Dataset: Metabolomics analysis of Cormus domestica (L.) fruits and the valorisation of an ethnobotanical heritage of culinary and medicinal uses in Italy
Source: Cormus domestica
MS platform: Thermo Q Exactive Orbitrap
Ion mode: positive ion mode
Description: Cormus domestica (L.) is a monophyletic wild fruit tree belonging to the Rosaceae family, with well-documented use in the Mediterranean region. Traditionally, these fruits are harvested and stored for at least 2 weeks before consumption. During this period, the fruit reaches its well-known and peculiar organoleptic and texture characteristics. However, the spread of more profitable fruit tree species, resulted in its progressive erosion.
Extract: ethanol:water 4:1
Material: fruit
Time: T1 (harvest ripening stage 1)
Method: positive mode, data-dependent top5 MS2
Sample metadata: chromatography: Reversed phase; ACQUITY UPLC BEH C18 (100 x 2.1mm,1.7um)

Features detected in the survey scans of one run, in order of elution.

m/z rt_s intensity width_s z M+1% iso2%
348.238 629 3.9e6 3 - - -
339.337 629 3.4e6 3 - - -
390.179 629 3.1e6 3 - - -
380.187 629 2.1e6 3 - - -
75.560 629 1.8e6 3 - - -
142.122 629 1.2e6 3 - - -
431.349 629 9.0e5 6 - - -
491.334 629 8.5e5 3 - - -
123.117 629 6.6e5 32 - - -
449.287 629 5.0e5 12 - - -
107.070 630 6.6e5 6 - - -
394.352 630 4.0e6 5 1 25 -
351.250 630 2.4e6 4 - - -
377.326 630 2.1e6 5 1 21 -
663.465 630 1.8e6 6 - - -
277.214 630 1.7e6 4 - - -
350.326 630 1.5e6 5 - - -
151.096 630 1.4e6 5 - - -
658.509 630 1.2e6 6 1 39 -
707.491 630 1.0e6 6 - - -
195.123 630 9.7e5 5 - - -
421.352 630 8.4e5 5 - - -
409.267 630 7.0e5 6 - - -
365.240 630 6.0e5 5 - - -
421.329 630 5.7e5 9 - - -
413.287 630 5.3e5 5 - - -
531.386 631 6.3e6 6 1 32 6
438.379 631 4.2e6 5 1 31 -
482.405 631 3.9e6 6 1 29 -
575.412 631 3.9e6 6 1 40 -
526.431 631 3.6e6 6 1 35 -
433.365 631 3.3e6 3 1 26 -
619.438 631 2.7e6 6 1 45 -
570.457 631 2.5e6 6 1 38 -
614.483 631 1.9e6 6 1 31 -
326.245 631 1.5e6 9 - - -
422.384 631 6.8e5 4 - - -
702.536 631 6.7e5 5 - - -
465.378 631 6.6e5 5 - - -
304.300 632 1.5e6 5 - - -
461.360 632 1.2e6 9 - - -
387.253 632 9.9e5 6 - - -
373.306 632 5.7e5 3 - - -
619.309 632 5.2e5 3 - - -
751.517 632 5.2e5 5 - - -
352.216 633 2.2e6 3 - - -
297.279 633 2.0e6 3 - - -
306.219 633 1.7e6 3 - - -
481.313 633 1.5e6 4 - - -
162.991 633 9.3e5 4 - - -
349.235 633 5.3e5 10 - - -
441.282 634 2.6e6 6 1 27 -
339.250 634 1.4e6 6 - - -
401.289 634 6.1e5 6 - - -
353.341 635 2.2e6 3 - - -
323.255 635 2.0e6 3 - - -
439.236 635 1.2e6 5 - - -
162.991 635 9.9e5 7 - - -
319.261 635 5.7e5 4 - - -
522.355 636 5.7e6 3 1 32 -
544.337 636 4.6e6 3 - - -
351.250 636 2.4e6 4 - - -
372.310 636 2.0e6 2 - - -
393.240 636 1.8e6 6 - - -
352.262 636 7.6e5 6 - - -
383.277 636 7.4e5 6 - - -
368.425 637 5.0e6 3 - - -
405.203 637 6.8e5 6 - - -
353.230 637 6.5e5 6 - - -
306.279 637 3.0e6 4 - - -
417.297 637 1.3e6 6 - - -
725.480 637 1.2e6 5 - - -
769.506 637 9.1e5 4 - - -
505.350 638 3.8e6 5 1 29 -
549.376 638 3.5e6 5 1 34 -
593.402 638 3.2e6 4 1 41 -
191.179 638 2.9e6 5 - - -
461.323 638 2.8e6 6 1 30 -
637.428 638 2.7e6 4 1 32 -
681.454 638 1.9e6 5 1 33 -
467.298 638 1.5e6 5 1 27 -
282.221 638 1.5e6 4 - - -
632.473 638 1.2e6 4 1 40 -
588.447 638 1.1e6 4 - - -
676.499 638 9.7e5 3 - - -
544.421 638 8.6e5 4 - - -
720.525 638 7.9e5 3 - - -
294.219 639 3.4e6 5 1 29 -
383.351 639 7.6e5 3 - - -
339.157 639 6.2e5 5 - - -
371.162 639 5.2e5 7 - - -
249.157 639 5.1e5 31 - - -
479.349 640 6.0e6 5 1 30 -
405.334 640 4.1e6 4 1 25 -
457.367 640 3.5e6 3 1 35 -
449.360 640 3.1e6 5 1 25 -
501.331 640 1.7e6 5 1 31 -
316.261 640 1.1e6 3 - - -
411.362 640 1.0e6 3 - - -
295.263 640 9.9e5 4 - - -
537.376 640 7.1e5 4 - - -
643.526 640 6.8e5 17 1 48 -
569.318 640 6.5e5 4 - - -
351.287 640 5.6e5 3 - - -
445.365 641 3.3e6 4 - - -
173.078 641 1.5e6 42 - - -
394.261 641 7.2e5 5 - - -
349.271 641 6.6e5 6 - - -
149.006 641 6.3e5 42 - - -
281.246 641 5.7e5 5 - - -
325.271 642 5.5e6 5 1 20 -
589.428 642 2.7e6 6 - - -
313.273 642 2.0e6 8 - - -
540.446 642 1.9e6 6 1 26 -
633.454 642 1.7e6 6 - - -
546.405 642 1.3e6 6 - - -
677.480 642 1.0e6 6 - - -
361.271 642 6.1e5 4 - - -
268.263 642 6.1e6 2 - - -
501.376 642 5.6e6 6 1 27 -
104.107 642 1.9e6 5 - - -
496.420 642 1.7e6 6 1 30 -
408.368 642 1.5e6 6 - - -
452.394 642 1.4e6 5 - - -
584.473 642 1.2e6 6 - - -
364.342 642 1.0e6 5 - - -
391.341 642 9.9e5 5 - - -
313.321 643 4.8e6 3 - - -
341.353 643 4.1e6 3 - - -
484.324 643 2.3e6 3 - - -
628.499 643 9.6e5 5 - - -
721.506 643 6.5e5 5 - - -
247.242 644 4.7e6 3 - - -
76.064 644 4.4e6 3 - - -
361.235 644 4.2e6 4 - - -
434.219 644 4.1e6 3 - - -
350.253 644 3.9e6 3 - - -
440.236 644 3.7e6 3 - - -
70.569 644 3.7e6 3 - - -
545.402 644 3.6e6 6 - - -
394.193 644 3.6e6 3 - - -
382.203 644 3.5e6 3 - - -
356.279 644 3.1e6 3 - - -
382.279 644 3.0e6 3 - - -
384.205 644 2.2e6 6 - - -
502.206 644 2.1e6 3 - - -
325.322 644 1.7e6 3 - - -
381.207 644 1.3e6 3 - - -
475.375 644 1.1e6 3 - - -
574.536 644 9.1e5 3 - - -
111.080 644 7.2e5 5 - - -
267.039 644 6.5e5 33 - - -
100.076 644 6.0e5 6 - - -
447.344 645 9.9e5 6 - - -
162.992 645 9.2e5 11 - - -
519.401 645 7.4e5 5 - - -
339.289 645 3.2e6 2 - - -
415.236 645 2.7e6 5 - - -
421.253 645 2.7e6 5 - - -
331.284 645 2.6e6 5 - - -
634.538 645 2.0e6 4 - - -
347.256 647 1.7e6 7 - - -
293.247 647 7.5e5 6 - - -
249.185 648 5.4e6 4 1 18 -
393.198 648 2.8e6 3 - - -
384.310 648 1.2e6 6 - - -
265.180 648 9.4e5 4 - - -
362.238 648 9.1e5 4 - - -
400.306 648 7.0e5 5 - - -
159.117 648 7.0e5 4 - - -
281.246 648 6.4e5 4 - - -
483.380 649 2.8e6 4 - - -
466.534 649 2.4e6 2 - - -
141.958 649 1.1e6 6 - - -
308.295 649 5.9e6 3 - - -
325.271 649 3.5e6 3 - - -
357.300 649 3.5e6 3 1 21 -
441.252 649 3.0e6 3 1 27 -
374.326 649 2.4e6 5 - - -
395.255 649 2.4e6 3 - - -
447.269 649 2.4e6 3 - - -
509.360 650 1.2e6 5 - - -
473.396 650 6.8e5 10 - - -
149.006 650 5.2e5 8 - - -
408.308 651 4.6e6 2 - - -
228.196 651 2.3e6 6 - - -
250.178 651 1.9e6 6 - - -
141.958 651 1.3e6 10 - - -
475.412 652 1.5e6 4 1 33 -
367.282 652 1.4e6 9 1 20 -
503.407 652 8.0e5 8 - - -
406.329 653 1.6e6 4 - - -
323.255 653 2.0e6 3 - - -
305.245 653 1.3e6 3 - - -
377.212 653 1.1e6 6 - - -
351.287 656 8.5e5 3 - - -
595.285 656 6.7e5 5 - - -
417.370 657 2.7e6 3 1 24 -
349.271 657 1.7e6 4 - - -
447.381 658 1.6e6 4 - - -
429.276 658 1.1e6 4 1 33 -
408.347 658 1.1e6 4 - - -
491.407 658 1.0e6 5 1 29 -
436.378 658 5.6e5 3 - - -
508.581 659 1.7e6 4 - - -
162.992 659 9.7e5 25 - - -
279.159 662 5.0e6 5 1 19 -
475.236 662 4.9e6 3 - - -
499.203 662 2.4e6 2 - - -
167.033 662 1.6e6 3 - - -
507.265 662 1.6e6 5 - - -
478.388 662 1.2e6 4 - - -
71.086 662 1.1e6 2 - - -
455.267 663 6.5e6 2 - - -
259.190 663 3.8e6 2 - - -
439.357 663 3.8e6 3 - - -
430.388 663 3.5e6 2 - - -
432.368 663 3.1e6 3 - - -
147.065 663 2.5e6 3 - - -
143.070 663 1.7e6 2 - - -
71.084 663 7.3e5 3 - - -
405.261 663 6.3e5 13 - - -
402.358 664 1.7e6 3 - - -
101.060 664 1.1e6 4 - - -
172.988 664 7.7e5 89 - - -
649.465 665 5.3e6 2 - - -
141.958 665 1.0e6 6 - - -
517.386 665 5.4e6 2 - - -
704.616 665 1.0e6 9 1 54 -
536.612 666 1.7e6 3 - - -
338.341 666 1.4e6 2 - - -
407.313 666 9.7e5 6 - - -
449.289 667 6.7e6 3 - - -
338.284 667 1.2e6 3 - - -
487.245 667 1.2e6 2 - - -
149.023 669 2.2e6 13 - - -
104.107 669 9.7e5 4 - - -
116.981 671 5.7e5 34 - - -
324.326 672 4.6e6 2 - - -
346.308 672 3.6e6 3 - - -
149.018 673 5.8e5 5 - - -
350.342 675 1.5e6 2 - - -
811.606 675 5.3e5 8 - - -
312.326 676 1.9e6 2 - - -
334.308 676 1.8e6 2 - - -
149.006 676 7.0e5 16 - - -
478.389 676 2.3e6 7 1 28 -
464.373 676 1.9e6 8 1 30 -
492.404 676 8.1e5 8 - - -
457.271 677 1.9e6 8 1 29 -
509.285 677 7.1e5 6 - - -
831.574 677 6.8e5 6 - - -
859.604 677 6.0e5 6 1 76 -
225.034 678 1.1e6 90 - - -
205.057 678 8.2e5 187 - - -
376.297 679 1.9e6 2 - - -
579.423 679 1.7e6 2 - - -
421.329 679 6.3e5 5 - - -
433.330 680 7.6e5 8 - - -
141.958 680 1.2e6 22 - - -
162.991 680 9.7e5 4 - - -
927.725 680 7.9e5 12 1 56 -
201.037 681 1.2e6 145 - - -
206.071 681 8.2e5 245 - - -
455.313 682 3.6e6 7 1 33 -
149.023 683 2.1e6 23 - - -
861.715 684 7.0e5 9 1 48 -
485.360 685 1.5e6 3 - - -
162.992 689 9.6e5 9 - - -
888.733 689 7.8e5 9 - - -
427.378 690 5.9e6 3 1 31 -
465.334 690 2.5e6 2 1 33 -
444.404 690 1.5e6 2 - - -
472.436 690 1.2e6 2 - - -
407.349 691 2.7e6 4 - - -
352.357 691 2.6e6 3 - - -
116.982 691 6.1e5 21 - - -
887.730 691 1.2e6 9 - - -
469.329 692 3.2e6 4 1 25 -
447.344 692 3.1e6 7 1 28 -
741.443 692 5.8e5 9 - - -
433.365 693 3.1e6 3 - - -
162.991 693 1.0e6 5 - - -
619.526 693 9.3e5 5 1 37 -
719.462 694 1.1e6 8 1 42 -
394.346 695 3.3e6 3 - - -
597.412 695 2.3e6 3 - - -
441.333 696 2.0e6 2 - - -
140.068 696 5.3e5 57 - - -
913.746 697 5.4e5 9 1 65 -
162.991 699 8.7e5 9 - - -
747.589 701 9.9e5 6 1 50 -
149.018 702 6.5e5 13 - - -
619.527 703 1.1e6 6 1 37 -
116.990 703 5.2e5 13 - - -
736.533 703 2.6e6 6 1 49 -
469.328 703 1.3e6 6 - - -
610.184 705 5.6e6 3 - - -
341.157 705 8.7e5 129 - - -
645.542 706 1.9e6 6 1 40 -
162.991 707 1.0e6 6 - - -
659.521 708 7.8e5 7 - - -
691.548 708 5.9e5 6 - - -
653.563 710 7.7e5 5 1 58 -
631.490 710 6.3e5 6 - - -
963.601 710 2.9e6 3 - - -
141.958 710 1.0e6 10 - - -
671.558 710 7.3e5 6 - - -
553.459 711 5.0e5 49 - - -
213.146 712 1.8e6 162 - - -
657.506 712 1.6e6 4 1 44 -
135.002 712 5.7e5 118 - - -
237.146 713 1.1e6 131 - - -
173.078 714 2.4e6 149 - - -
173.042 715 8.9e5 135 - - -
217.068 715 8.6e5 130 - - -
242.284 717 1.6e6 144 - - -
493.313 717 7.2e5 8 - - -
684.202 718 1.9e6 3 - - -
782.569 718 5.7e6 3 1 51 -
804.551 718 5.7e6 3 1 49 -
410.761 718 2.7e6 3 - - -
740.522 719 4.3e6 3 1 46 -
762.504 719 3.4e6 3 - - -
389.738 719 2.8e6 3 - - -
671.558 720 6.1e5 3 - - -
585.355 722 5.4e6 4 1 33 -
939.600 722 4.2e6 3 - - -
620.488 722 2.6e6 3 - - -
305.138 722 1.7e6 3 - - -
959.657 722 1.2e6 3 - - -
193.013 722 1.2e6 3 - - -
939.687 722 9.6e5 3 - - -
180.136 722 6.9e5 157 - - -
592.457 722 5.3e6 3 1 36 -
801.548 722 2.6e6 3 - - -
631.351 722 1.6e6 3 - - -
705.355 722 1.4e6 3 - - -
337.164 722 1.2e6 3 1 30 -
325.203 722 7.7e5 3 - - -
337.272 722 6.0e5 4 - - -
708.511 723 2.2e6 3 - - -
475.414 723 1.0e6 3 - - -
933.715 723 5.0e5 13 1 56 -
663.453 724 6.0e6 3 1 45 -
722.527 724 5.8e6 3 1 55 -
513.370 724 3.2e6 3 1 30 -
736.542 724 2.3e6 3 - - -
492.441 724 2.0e6 3 - - -
149.023 726 1.6e6 8 - - -
463.448 728 3.2e6 3 - - -
335.125 729 6.3e5 125 - - -
213.109 729 5.6e5 140 - - -
877.725 729 3.4e6 13 1 62 19
162.991 729 1.1e6 29 - - -
659.521 729 7.7e5 3 - - -
893.699 729 6.1e5 14 1 75 -
716.522 732 5.8e6 4 1 43 -
738.504 732 4.1e6 4 1 45 -
377.738 732 3.4e6 4 2 41 -
398.761 732 3.3e6 3 2 42 -
848.538 732 2.9e6 3 1 50 -
784.584 734 1.9e6 4 - - -
149.006 734 9.5e5 33 - - -
86.096 735 9.5e5 150 - - -
141.138 735 9.4e5 111 - - -
267.032 735 6.5e5 155 - - -
695.462 737 7.1e5 9 1 54 -
149.006 737 9.5e5 21 - - -
261.131 738 1.3e6 147 - - -
551.479 739 8.4e5 5 - - -
955.756 739 6.3e5 13 1 58 -
127.123 740 6.0e5 111 - - -
172.988 741 7.3e5 38 - - -
634.876 741 9.1e5 103 - - -
116.990 742 6.5e5 46 - - -
100.112 742 5.1e5 159 - - -
223.094 743 5.9e5 148 - - -
498.901 744 2.1e6 106 - - -
702.863 744 7.9e5 46 - - -
516.850 744 6.3e5 48 - - -
131.162 745 1.4e6 142 - - -
301.075 745 7.4e5 135 - - -
157.047 745 6.8e5 110 - - -
136.073 745 6.2e5 120 - - -
655.469 746 1.8e6 4 - - -
560.871 746 1.2e6 99 - - -
613.480 746 1.1e6 4 - - -
920.716 746 7.9e5 17 - - -
191.031 746 5.4e5 119 - - -
424.896 748 2.5e6 107 - - -
229.141 748 7.4e5 154 - - -
231.047 748 6.2e5 183 - - -
156.954 748 5.9e5 87 - - -
905.747 748 1.4e6 15 - - -
919.713 748 1.3e6 16 - - -
297.196 748 1.2e6 130 - - -
696.846 748 6.6e5 92 - - -
760.584 750 1.4e6 4 - - -
628.858 750 8.6e5 103 - - -
